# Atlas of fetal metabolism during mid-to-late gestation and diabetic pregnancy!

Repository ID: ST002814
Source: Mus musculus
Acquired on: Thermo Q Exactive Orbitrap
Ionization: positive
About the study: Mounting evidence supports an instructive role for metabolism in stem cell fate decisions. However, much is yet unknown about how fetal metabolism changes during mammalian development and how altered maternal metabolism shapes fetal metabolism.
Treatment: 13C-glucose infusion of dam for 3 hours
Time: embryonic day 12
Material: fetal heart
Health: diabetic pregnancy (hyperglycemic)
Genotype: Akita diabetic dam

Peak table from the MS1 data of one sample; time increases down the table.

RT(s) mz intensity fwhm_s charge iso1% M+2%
591 298.2729 1.8e4 31 - - -
591 351.0671 1.8e4 21 - - -
591 201.9722 9.1e3 34 - - -
591 705.1819 8.3e3 14 - - -
595 142.9477 1.3e5 51 - - -
595 299.3044 6.7e4 17 - - -
595 504.3217 5.2e4 17 - - -
595 256.2625 4.4e4 41 - - -
595 218.9835 2.6e4 61 - - -
595 220.9243 2.1e4 24 - - -
595 645.1280 1.9e4 14 - - -
595 408.1594 1.4e4 21 - - -
595 122.0061 1.4e4 51 - - -
595 202.9209 1.2e4 17 - - -
595 223.9535 1.2e4 14 - - -
595 212.0327 1.2e4 28 - - -
595 162.9285 1.2e4 31 - - -
595 183.9742 1.1e4 45 - - -
595 166.9744 9.4e3 17 - - -
595 180.9034 9.3e3 14 - - -
595 410.0296 7.6e3 14 - - -
595 92.0708 6.4e3 24 - - -
599 146.1647 1.3e5 34 1 8 -
599 327.0784 1.2e5 21 1 12 -
599 290.0970 1.1e5 24 1 13 -
599 164.9295 5.2e4 28 - - -
599 128.9532 4.3e4 41 - - -
599 328.9937 3.5e4 18 - - -
599 538.1656 3.1e4 24 - - -
599 209.0683 2.7e4 24 - - -
599 217.9491 2.5e4 45 - - -
599 343.0525 2.3e4 21 - - -
599 256.0580 2.3e4 31 - - -
599 203.0059 2.1e4 61 - - -
599 354.0342 2.0e4 41 - - -
599 262.9060 2.0e4 21 - - -
599 240.9242 1.9e4 61 - - -
599 144.9270 1.6e4 24 - - -
599 168.9455 1.5e4 24 - - -
599 158.9215 1.5e4 54 - - -
599 203.9552 1.2e4 31 - - -
599 239.9313 1.2e4 37 - - -
599 260.0096 9.8e3 41 - - -
599 265.0551 9.3e3 17 - - -
599 120.9721 8.9e3 14 - - -
599 275.0901 8.3e3 14 - - -
602 340.0793 5.5e4 17 - - -
602 212.1169 3.8e4 34 - - -
602 312.0787 3.2e4 21 - - -
602 192.0497 2.7e4 21 - - -
602 332.0524 2.3e4 74 - - -
602 251.0535 1.3e4 34 - - -
602 89.1076 1.3e4 31 - - -
602 445.1629 1.2e4 41 - - -
602 171.0874 7.1e3 27 - - -
605 147.1123 1.8e5 20 1 7 -
605 74.0969 9.6e4 31 - - -
605 308.1073 2.9e4 27 - - -
605 252.0482 1.3e4 31 - - -
605 277.0938 9.0e3 38 - - -
605 205.1177 7.2e3 20 - - -
605 188.0912 7.0e3 14 - - -
605 231.1428 6.9e3 41 - - -
609 291.0811 1.5e5 21 1 10 -
609 256.1645 9.9e4 605 1 14 -
609 313.0628 8.9e4 13 - - -
609 382.1989 7.9e4 20 1 14 -
609 154.9897 3.5e4 27 - - -
609 238.0369 3.4e4 17 - - -
609 524.1501 2.5e4 13 - - -
609 176.0913 1.8e4 129 - - -
609 749.0777 1.7e4 23 - - -
609 274.1751 1.6e4 38 - - -
609 236.1117 1.5e4 61 - - -
609 238.1792 1.3e4 132 - - -
609 222.1959 1.2e4 38 - - -
609 212.3412 1.2e4 40 - - -
609 201.1118 9.9e3 239 - - -
609 439.2093 9.5e3 14 - - -
609 189.1226 9.2e3 71 - - -
609 216.1223 8.3e3 54 - - -
609 314.1781 8.2e3 34 - - -
609 271.2256 7.3e3 54 - - -
609 172.1690 7.1e3 79 - - -
609 103.0868 7.0e3 139 - - -
609 137.0805 6.5e3 139 - - -
609 415.2094 6.5e3 133 - - -
612 309.1643 2.0e5 20 1 18 6
612 657.1211 1.1e5 20 1 28 -
612 651.1069 6.5e4 20 1 32 -
612 212.0744 4.8e4 58 - - -
612 212.0143 4.5e4 17 - - -
612 824.2435 4.1e4 20 1 39 -
612 669.0766 3.9e4 20 1 46 65
612 70.5705 3.8e4 17 - - -
612 143.1175 3.6e4 27 - - -
612 308.0805 3.4e4 17 - - -
612 228.1224 3.0e4 355 - - -
612 212.1110 2.9e4 58 1 22 -
612 679.1034 2.3e4 17 - - -
